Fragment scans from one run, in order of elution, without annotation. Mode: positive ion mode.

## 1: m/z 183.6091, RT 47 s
mass/charge = 86.075, 86.096, 97.963, 110.073, 113.968, 116.072, 130.956, 131.953, 132.967, 133.984, 138.064, 141.959, 142.964, 156.039, 156.072, 157.087, 159.970, 163.978, 166.061, 168.071, 171.978, 177.981, 178.962, 179.976, 180.023, 180.145
norm. int. = 14, 83, 26, 98, 13, 95, 11, 16, 22, 12, 26, 19, 17, 7, 18, 10, 100, 17, 30, 9, 19, 45, 13, 12, 6, 3

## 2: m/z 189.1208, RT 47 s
mass/charge = 114.100, 132.103, 142.087, 143.092, 143.111, 144.114, 161.943, 171.109, 177.978, 189.117
norm. int. = 11, 35, 8, 7, 11, 8, 7, 10, 9, 100

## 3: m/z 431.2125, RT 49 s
mass/charge = 118.088, 156.078, 169.139, 181.088, 185.090, 195.079, 197.130, 203.094, 203.138, 205.080, 206.098, 217.037, 217.091, 226.098, 235.065, 235.100, 241.125, 246.088, 256.122, 268.067, 284.152, 292.103, 293.094, 298.719, 311.137, 324.048, 332.125, 332.144, 333.153, 345.128, 352.111, 358.160, 413.087, 419.192, 429.048, 431.213
norm. int. = 5, 6, 11, 7, 13, 5, 16, 6, 5, 5, 8, 5, 7, 7, 5, 7, 4, 5, 5, 4, 5, 8, 7, 5, 7, 4, 13, 16, 14, 5, 5, 5, 7, 5, 6, 100

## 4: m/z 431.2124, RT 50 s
mass/charge = 86.092, 102.052, 147.080, 148.059, 169.137, 170.088, 172.115, 185.093, 197.127, 203.144, 204.098, 209.018, 209.038, 215.145, 216.104, 217.078, 219.133, 230.156, 235.091, 237.058, 250.117, 258.158, 271.169, 282.114, 297.099, 297.156, 300.156, 303.107, 309.140, 314.950, 315.192, 332.152, 334.153, 358.173, 429.219, 431.213
norm. int. = 10, 6, 12, 6, 7, 8, 7, 10, 11, 11, 6, 9, 7, 26, 7, 8, 7, 6, 21, 6, 10, 6, 10, 9, 7, 6, 11, 7, 11, 10, 9, 11, 6, 6, 7, 100

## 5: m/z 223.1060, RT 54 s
mass/charge = 84.082, 104.053, 117.042, 120.061, 120.081, 121.074, 122.093, 129.106, 135.091, 141.962, 161.106, 173.117, 176.104, 178.130, 190.955, 195.046, 197.138, 201.130, 205.072, 207.048
norm. int. = 30, 51, 23, 21, 100, 21, 23, 32, 21, 16, 21, 17, 24, 18, 22, 13, 15, 17, 28, 18

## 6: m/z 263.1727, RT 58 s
mass/charge = 86.088, 98.061, 110.073, 120.078, 130.043, 138.067, 141.060, 150.065, 157.036, 157.133, 166.065, 181.092, 185.130, 187.111, 188.974, 211.070, 224.148, 227.108, 228.114, 230.141, 235.049, 244.169, 246.180, 247.208, 255.124
norm. int. = 23, 18, 40, 15, 16, 22, 6, 25, 9, 100, 17, 22, 53, 21, 15, 12, 6, 47, 14, 11, 16, 34, 11, 16, 21

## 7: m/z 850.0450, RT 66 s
mass/charge = 212.911, 217.089, 228.907, 229.153, 231.166, 232.933, 245.938, 248.895, 248.914, 276.105, 297.931, 299.912, 308.082, 319.928, 321.919, 359.946, 410.983, 431.948, 439.143, 451.949, 452.917, 454.942, 472.865, 474.165, 475.186, 481.975, 563.977, 584.175, 675.919, 675.976, 765.965, 807.798, 808.002, 809.006, 817.323, 847.300
norm. int. = 5, 6, 4, 8, 10, 4, 8, 6, 4, 4, 6, 5, 5, 10, 5, 7, 4, 5, 5, 9, 8, 5, 5, 4, 6, 4, 13, 5, 6, 24, 5, 7, 100, 17, 5, 7

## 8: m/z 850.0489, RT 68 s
mass/charge = 189.945, 207.113, 227.933, 229.155, 231.174, 232.176, 236.955, 237.957, 248.921, 249.915, 252.088, 267.105, 317.902, 317.947, 328.970, 342.919, 389.881, 434.211, 469.967, 507.150, 534.097, 543.910, 543.963, 544.955, 545.947, 563.939, 563.965, 592.029, 675.985, 807.861, 807.998, 808.930, 809.000, 847.176, 847.278, 850.040
norm. int. = 5, 7, 8, 16, 8, 6, 7, 5, 5, 5, 5, 5, 9, 8, 5, 5, 6, 5, 5, 5, 5, 5, 8, 7, 5, 6, 5, 5, 15, 5, 100, 6, 26, 7, 5, 51

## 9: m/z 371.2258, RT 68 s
mass/charge = 84.044, 115.050, 130.084, 173.084, 175.118, 188.075, 197.126, 213.080, 242.181, 255.148, 260.206, 269.129, 276.902, 279.064, 312.189, 346.979, 352.126, 356.165, 371.230
norm. int. = 12, 7, 14, 9, 10, 8, 24, 11, 10, 9, 9, 7, 9, 7, 9, 13, 7, 9, 100

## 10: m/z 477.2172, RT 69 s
mass/charge = 118.086, 129.102, 130.101, 140.076, 171.108, 183.110, 187.129, 188.068, 203.097, 204.074, 205.094, 206.059, 206.103, 212.994, 218.093, 229.117, 231.099, 232.102, 239.155, 245.088, 247.124, 248.131, 251.076, 251.134, 256.201, 280.084, 299.169, 358.123, 360.150, 361.137, 438.995, 455.019, 460.152, 470.186, 474.235, 477.214
norm. int. = 17, 16, 17, 17, 24, 18, 14, 18, 47, 23, 31, 25, 15, 12, 17, 48, 47, 25, 15, 14, 31, 26, 15, 16, 20, 16, 17, 17, 25, 16, 12, 12, 18, 14, 20, 100

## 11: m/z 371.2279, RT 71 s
mass/charge = 101.106, 110.081, 129.107, 147.099, 156.075, 158.091, 187.099, 188.041, 189.070, 197.126, 219.129, 228.144, 239.103, 258.949, 261.898, 281.082, 285.149, 289.169, 292.140, 293.150, 303.701, 305.772, 329.041, 351.132, 369.140, 371.225
norm. int. = 8, 12, 8, 5, 8, 11, 6, 8, 6, 21, 4, 10, 7, 5, 10, 6, 4, 9, 8, 5, 3, 3, 9, 7, 6, 100

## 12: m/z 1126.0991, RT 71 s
mass/charge = 118.062, 147.064, 178.045, 187.912, 188.018, 188.070, 189.075, 190.077, 203.142, 205.044, 205.097, 206.054, 206.101, 248.899, 279.107, 329.982, 342.939, 371.237, 391.144, 424.148, 504.257, 513.993, 545.957, 565.959, 566.965, 635.938, 677.980, 678.966, 682.652, 789.984, 791.985, 921.883, 922.008, 922.960, 923.023, 924.001
norm. int. = 1, 1, 1, 2, 3, 60, 11, 1, 2, 5, 100, 2, 16, 1, 1, 1, 2, 1, 1, 2, 1, 1, 1, 2, 1, 1, 2, 1, 1, 4, 1, 4, 33, 2, 10, 3

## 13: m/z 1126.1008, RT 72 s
mass/charge = 159.094, 188.070, 189.074, 190.075, 205.096, 206.098, 207.100, 677.992, 789.978, 921.793, 921.900, 922.006, 923.017, 924.020
norm. int. = 2, 44, 4, 1, 100, 10, 2, 2, 2, 1, 2, 22, 4, 2

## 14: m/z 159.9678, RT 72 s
mass/charge = 100.080, 114.085, 117.060, 118.066, 132.082
norm. int. = 78, 100, 80, 26, 98

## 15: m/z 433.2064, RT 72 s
mass/charge = 159.105, 160.092, 167.080, 170.063, 181.078, 185.097, 188.070, 189.051, 195.078, 201.051, 201.109, 204.993, 205.096, 206.076, 206.103, 215.136, 217.094, 223.085, 227.077, 229.115, 235.098, 242.082, 247.135, 252.091, 314.179, 316.107, 318.059, 357.108, 358.164, 359.158, 370.231, 380.177, 382.113, 417.197, 428.067, 431.272
norm. int. = 8, 5, 4, 13, 7, 9, 100, 7, 6, 10, 7, 7, 61, 5, 8, 6, 7, 8, 7, 7, 6, 6, 4, 5, 6, 5, 5, 5, 6, 6, 8, 7, 8, 5, 5, 6

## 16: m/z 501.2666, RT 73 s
mass/charge = 102.059, 157.139, 186.136, 203.104, 204.102, 205.098, 210.158, 228.128, 240.106, 244.132, 264.141, 271.101, 273.153, 276.138, 282.104, 282.138, 283.096, 287.125, 287.170, 295.209, 299.173, 300.120, 300.169, 317.122, 318.144, 335.172, 341.011, 396.112, 396.231, 417.178, 455.251, 466.224, 474.096, 485.210, 486.213, 501.261
norm. int. = 25, 15, 12, 100, 13, 29, 16, 16, 15, 35, 13, 15, 18, 15, 22, 23, 44, 9, 12, 11, 66, 19, 18, 36, 14, 11, 10, 11, 12, 20, 10, 17, 12, 17, 9, 98

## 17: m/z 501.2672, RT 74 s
mass/charge = 91.037, 147.079, 151.034, 151.062, 152.054, 157.134, 169.095, 172.071, 185.130, 186.073, 187.106, 203.102, 204.095, 209.106, 230.077, 238.112, 241.062, 244.129, 253.203, 253.970, 254.110, 272.126, 282.143, 283.084, 299.164, 300.118, 317.133, 318.146, 331.160, 338.165, 339.075, 396.228, 443.215, 483.265, 484.227, 501.266
norm. int. = 12, 14, 11, 10, 11, 33, 11, 12, 40, 15, 17, 100, 11, 10, 12, 10, 10, 15, 16, 12, 9, 13, 10, 16, 60, 32, 34, 16, 10, 12, 15, 13, 11, 23, 10, 77

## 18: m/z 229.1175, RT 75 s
mass/charge = 84.046, 84.064, 116.071, 117.064, 117.077, 118.087, 119.835, 138.091, 141.108, 147.111, 155.115, 157.089, 169.087, 177.118, 181.100, 182.095, 183.075, 183.112, 184.119, 185.154, 201.133, 203.058, 211.105, 211.905, 212.110, 215.134, 218.044
norm. int. = 6, 5, 30, 5, 5, 17, 3, 10, 6, 5, 9, 5, 6, 2, 6, 7, 5, 55, 6, 10, 3, 8, 100, 2, 19, 5, 1

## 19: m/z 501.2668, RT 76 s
mass/charge = 139.087, 157.133, 185.098, 185.129, 186.044, 187.108, 188.069, 196.117, 203.100, 212.102, 228.142, 242.083, 255.107, 261.064, 265.085, 282.084, 283.097, 297.095, 299.169, 299.234, 300.119, 300.176, 317.147, 325.189, 326.239, 337.087, 354.186, 392.934, 399.191, 400.136, 441.186, 474.055, 483.252, 484.242, 498.165, 501.266
norm. int. = 8, 11, 7, 17, 11, 12, 7, 9, 64, 12, 6, 11, 8, 7, 6, 8, 12, 7, 35, 7, 18, 6, 47, 6, 7, 7, 7, 11, 6, 6, 9, 8, 9, 8, 7, 100

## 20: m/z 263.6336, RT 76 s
mass/charge = 86.094, 90.057, 110.072, 111.077, 156.089, 157.126, 167.013, 170.070, 172.958, 185.130, 189.066, 190.999, 203.040, 205.091, 205.121, 208.036, 210.202, 210.789, 213.040, 213.083, 227.066, 227.108, 231.058, 244.131, 254.139
norm. int. = 32, 31, 29, 37, 12, 53, 21, 24, 55, 100, 19, 11, 54, 45, 31, 22, 16, 15, 14, 40, 54, 100, 38, 23, 16

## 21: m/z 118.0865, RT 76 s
mass/charge = 91.056, 118.087
norm. int. = 10, 100

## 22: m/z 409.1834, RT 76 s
mass/charge = 100.077, 101.062, 183.108, 187.141, 188.046, 188.071, 189.073, 205.095, 206.110, 215.047, 229.115, 235.094, 238.119, 245.108, 254.138, 261.087, 290.146, 323.224, 325.097, 363.860, 373.131
norm. int. = 5, 6, 5, 5, 9, 100, 10, 90, 7, 5, 6, 8, 4, 17, 4, 6, 6, 6, 3, 10, 5

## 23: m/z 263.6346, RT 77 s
mass/charge = 90.049, 93.027, 110.073, 129.098, 130.052, 141.065, 157.091, 157.112, 157.135, 169.034, 170.058, 181.105, 181.938, 185.129, 198.098, 203.037, 205.087, 209.010, 209.097, 211.022, 211.106, 213.949, 213.979, 217.087, 221.190, 227.113, 235.044, 235.152, 236.037, 238.883, 239.981, 244.168, 245.134, 254.158, 254.993, 262.109
norm. int. = 17, 22, 63, 19, 24, 12, 10, 11, 12, 18, 25, 22, 7, 46, 22, 14, 14, 21, 7, 20, 10, 13, 17, 21, 16, 100, 14, 17, 21, 14, 10, 26, 19, 16, 15, 12

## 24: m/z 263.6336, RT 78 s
mass/charge = 84.046, 86.100, 90.056, 110.073, 141.068, 157.080, 157.132, 158.133, 159.094, 160.988, 163.022, 167.109, 169.060, 170.065, 185.126, 188.076, 189.078, 196.070, 196.116, 203.063, 205.102, 209.107, 227.037, 227.113, 229.039, 239.950, 244.162, 245.097, 251.146, 254.145, 255.135, 255.194, 256.133
norm. int. = 55, 27, 28, 49, 14, 13, 55, 17, 12, 9, 10, 8, 33, 7, 42, 10, 10, 7, 9, 7, 11, 18, 11, 100, 8, 9, 40, 13, 17, 35, 12, 10, 11

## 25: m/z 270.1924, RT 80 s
mass/charge = 110.067, 120.078, 129.114, 153.090, 154.040, 171.081, 171.113, 183.101, 183.145, 211.142, 212.143, 228.176, 229.116, 249.012, 261.034, 266.126, 270.195
norm. int. = 6, 10, 10, 9, 8, 7, 8, 4, 12, 33, 5, 6, 8, 8, 11, 9, 100

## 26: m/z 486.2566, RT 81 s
mass/charge = 101.072, 102.049, 123.117, 130.050, 132.113, 147.105, 208.088, 225.126, 226.125, 242.110, 242.153, 243.139, 244.086, 245.076, 245.111, 246.087, 246.112, 247.107, 256.050, 261.097, 272.070, 318.185, 321.139, 328.135, 344.151, 356.139, 371.128, 391.023, 414.102, 425.210, 445.187, 469.046, 470.165, 472.237, 483.156, 486.251
norm. int. = 4, 4, 5, 5, 4, 8, 4, 4, 5, 5, 13, 4, 4, 14, 100, 6, 23, 5, 3, 4, 3, 7, 4, 2, 5, 6, 3, 4, 4, 4, 5, 5, 4, 5, 5, 25

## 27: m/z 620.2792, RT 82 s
mass/charge = 148.067, 187.107, 188.074, 197.101, 197.125, 204.978, 213.042, 213.082, 215.104, 229.920, 231.070, 231.095, 241.078, 241.112, 247.935, 252.928, 253.141, 259.085, 269.939, 277.104, 288.934, 290.894, 299.070, 326.161, 331.951, 350.966, 393.968, 406.147, 409.185, 429.154, 457.976, 468.102, 468.679, 473.214, 602.279, 620.275
norm. int. = 27, 19, 12, 13, 17, 12, 17, 17, 12, 15, 13, 14, 20, 17, 15, 13, 15, 17, 15, 28, 22, 18, 16, 21, 28, 13, 24, 38, 13, 12, 15, 12, 13, 22, 18, 100

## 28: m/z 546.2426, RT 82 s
mass/charge = 102.053, 148.058, 181.090, 185.091, 189.096, 199.072, 199.106, 203.101, 215.117, 216.125, 225.113, 230.110, 230.151, 231.073, 235.096, 236.096, 303.116, 311.138, 312.135, 316.091, 316.144, 316.181, 331.162, 332.057, 332.144, 333.146, 334.150, 344.150, 415.230, 426.080, 438.153, 492.203, 527.286, 528.275, 544.275, 546.245
norm. int. = 4, 4, 3, 8, 5, 3, 5, 8, 3, 3, 4, 3, 4, 4, 11, 4, 3, 4, 3, 3, 3, 8, 4, 3, 100, 17, 3, 3, 4, 3, 3, 3, 7, 3, 4, 31

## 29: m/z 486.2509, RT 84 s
mass/charge = 84.045, 148.048, 148.062, 176.968, 205.094, 208.085, 209.082, 216.091, 229.112, 242.146, 243.159, 245.110, 246.078, 246.117, 249.057, 260.195, 265.010, 280.160, 293.155, 301.128, 307.134, 339.206, 340.205, 341.027, 351.147, 352.190, 372.095, 378.127, 382.064, 441.218, 446.232, 447.151, 470.198, 484.208, 484.253, 486.246
norm. int. = 7, 7, 8, 3, 6, 5, 5, 5, 6, 24, 6, 100, 5, 7, 4, 3, 3, 4, 5, 6, 7, 5, 6, 6, 3, 3, 4, 6, 4, 5, 4, 4, 4, 6, 4, 9

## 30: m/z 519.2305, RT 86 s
mass/charge = 102.028, 148.049, 167.082, 170.043, 185.169, 197.130, 213.081, 213.152, 215.143, 240.944, 241.091, 242.084, 243.098, 243.147, 259.061, 259.089, 260.103, 277.103, 278.105, 283.041, 302.140, 303.097, 303.132, 304.131, 354.140, 354.166, 355.075, 362.997, 372.176, 378.147, 390.196, 422.208, 465.184, 501.201, 508.207, 510.001
norm. int. = 18, 45, 19, 25, 15, 25, 45, 19, 33, 19, 18, 21, 19, 23, 22, 84, 28, 100, 18, 16, 20, 23, 43, 19, 16, 28, 15, 19, 17, 16, 34, 20, 15, 29, 19, 17

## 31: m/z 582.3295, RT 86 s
mass/charge = 129.103, 181.134, 191.094, 195.070, 214.082, 215.131, 226.155, 227.144, 231.129, 239.078, 239.120, 240.134, 248.034, 326.182, 343.243, 344.188, 351.157, 351.190, 361.164, 364.103, 368.158, 368.193, 387.106, 387.901, 403.116, 404.980, 441.192, 465.141, 466.455, 481.292, 484.249, 484.329, 485.241, 564.228, 564.318, 582.324
norm. int. = 21, 8, 7, 10, 11, 21, 9, 9, 7, 6, 9, 14, 9, 8, 14, 13, 6, 9, 12, 9, 5, 13, 7, 9, 7, 8, 7, 7, 6, 9, 8, 7, 6, 7, 10, 100

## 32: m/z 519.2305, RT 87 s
mass/charge = 102.048, 148.057, 170.121, 193.074, 195.071, 197.128, 198.064, 201.086, 207.110, 213.081, 215.138, 225.110, 241.086, 242.082, 243.137, 259.087, 261.094, 277.108, 278.097, 302.105, 303.105, 308.150, 316.167, 322.102, 339.918, 354.168, 360.014, 372.183, 394.256, 413.046, 429.090, 451.250, 452.940, 483.197, 501.215, 519.230
norm. int. = 17, 15, 17, 12, 14, 32, 14, 14, 15, 16, 47, 25, 61, 24, 24, 100, 15, 67, 12, 17, 16, 12, 11, 14, 14, 21, 16, 21, 12, 12, 15, 18, 12, 14, 26, 85

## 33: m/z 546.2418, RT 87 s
mass/charge = 119.069, 133.065, 171.111, 182.084, 185.093, 186.088, 188.072, 201.111, 203.099, 204.094, 205.103, 215.094, 215.134, 216.140, 227.102, 230.069, 231.102, 235.091, 245.080, 247.130, 252.908, 263.144, 264.139, 287.005, 316.184, 331.156, 332.076, 332.145, 333.151, 376.145, 398.121, 412.206, 508.131, 527.290, 544.171, 546.243
norm. int. = 10, 13, 12, 9, 20, 11, 11, 9, 26, 7, 7, 14, 30, 18, 9, 8, 8, 24, 13, 10, 8, 11, 8, 9, 37, 29, 8, 100, 17, 9, 12, 10, 7, 20, 7, 20

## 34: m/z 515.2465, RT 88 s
mass/charge = 90.061, 120.079, 133.063, 165.053, 188.906, 202.075, 215.134, 221.119, 230.117, 269.066, 283.142, 286.187, 289.085, 296.106, 302.137, 303.131, 304.136, 305.145, 313.191, 317.091, 318.009, 328.150, 337.032, 351.001, 362.017, 399.043, 413.228, 414.043, 417.195, 426.245, 454.712, 482.135, 513.286, 515.240
norm. int. = 16, 12, 11, 8, 7, 4, 8, 5, 7, 7, 8, 6, 11, 8, 100, 14, 7, 10, 14, 8, 6, 10, 4, 9, 9, 15, 11, 5, 11, 14, 5, 10, 6, 35

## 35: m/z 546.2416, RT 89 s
mass/charge = 129.100, 171.075, 171.111, 186.093, 187.107, 188.057, 203.100, 215.144, 230.117, 235.087, 239.126, 242.173, 251.094, 255.169, 264.142, 266.017, 286.144, 287.133, 297.087, 298.183, 303.168, 314.134, 316.199, 317.107, 318.166, 327.047, 331.166, 332.147, 333.148, 348.183, 349.084, 436.095, 446.076, 511.149, 528.276, 543.293
norm. int. = 10, 9, 10, 10, 20, 10, 9, 27, 26, 8, 9, 8, 10, 12, 10, 10, 12, 12, 12, 12, 10, 13, 11, 10, 13, 15, 42, 100, 10, 11, 9, 9, 14, 10, 8, 8

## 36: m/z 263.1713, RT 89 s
mass/charge = 84.051, 90.061, 105.036, 113.068, 130.048, 138.126, 143.112, 144.086, 147.108, 150.055, 157.131, 168.048, 173.958, 175.086, 185.130, 188.074, 195.065, 198.157, 202.098, 203.048, 203.200, 204.806, 217.099, 226.158, 227.118, 228.100, 232.980, 237.089, 244.167, 245.103, 246.102, 251.139, 255.118, 258.980
norm. int. = 26, 30, 22, 22, 38, 21, 15, 24, 13, 26, 100, 24, 12, 14, 42, 29, 6, 19, 8, 16, 11, 9, 20, 26, 51, 21, 19, 22, 97, 34, 36, 31, 36, 25

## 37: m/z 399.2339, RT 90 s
mass/charge = 84.047, 104.051, 128.110, 148.058, 158.086, 170.056, 175.107, 181.125, 183.144, 197.126, 201.128, 205.047, 211.136, 227.096, 229.091, 230.100, 230.117, 242.166, 244.165, 268.257, 270.145, 270.171, 284.124, 287.015, 291.274, 303.060, 304.160, 332.162, 339.144, 369.087, 374.378, 383.179, 385.111, 399.232
norm. int. = 23, 10, 10, 12, 8, 10, 9, 7, 14, 11, 12, 11, 11, 4, 5, 9, 10, 9, 10, 5, 9, 13, 7, 11, 10, 8, 9, 12, 9, 4, 6, 7, 6, 100

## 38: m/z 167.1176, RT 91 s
mass/charge = 107.050, 120.960, 125.987, 139.124, 139.982, 141.097, 143.998, 149.106, 167.115
norm. int. = 14, 17, 20, 17, 18, 7, 21, 18, 100

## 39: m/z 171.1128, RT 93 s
mass/charge = 84.951, 99.057, 114.089, 125.102, 126.098, 126.969, 138.983, 142.096, 149.022, 152.124, 159.970, 168.005, 171.115
norm. int. = 20, 21, 12, 17, 17, 14, 11, 13, 17, 11, 3, 12, 100

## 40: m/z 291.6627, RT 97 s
mass/charge = 118.086, 129.077, 134.075, 134.994, 157.138, 159.085, 167.091, 169.111, 169.134, 174.069, 187.126, 195.028, 197.128, 199.105, 210.161, 215.145, 223.074, 225.128, 236.064, 238.115, 239.150, 240.133, 244.169, 245.151, 246.153, 251.165, 253.133, 255.159, 255.224, 265.066, 268.022, 271.079, 273.135, 289.169, 290.102
norm. int. = 100, 24, 20, 22, 22, 22, 21, 17, 39, 23, 38, 20, 32, 20, 29, 41, 21, 19, 20, 21, 19, 25, 20, 24, 30, 22, 27, 25, 21, 18, 20, 19, 20, 19, 20

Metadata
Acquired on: maXis
Run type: blank
Data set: Staphylococcus healthy skin isolates
MassIVE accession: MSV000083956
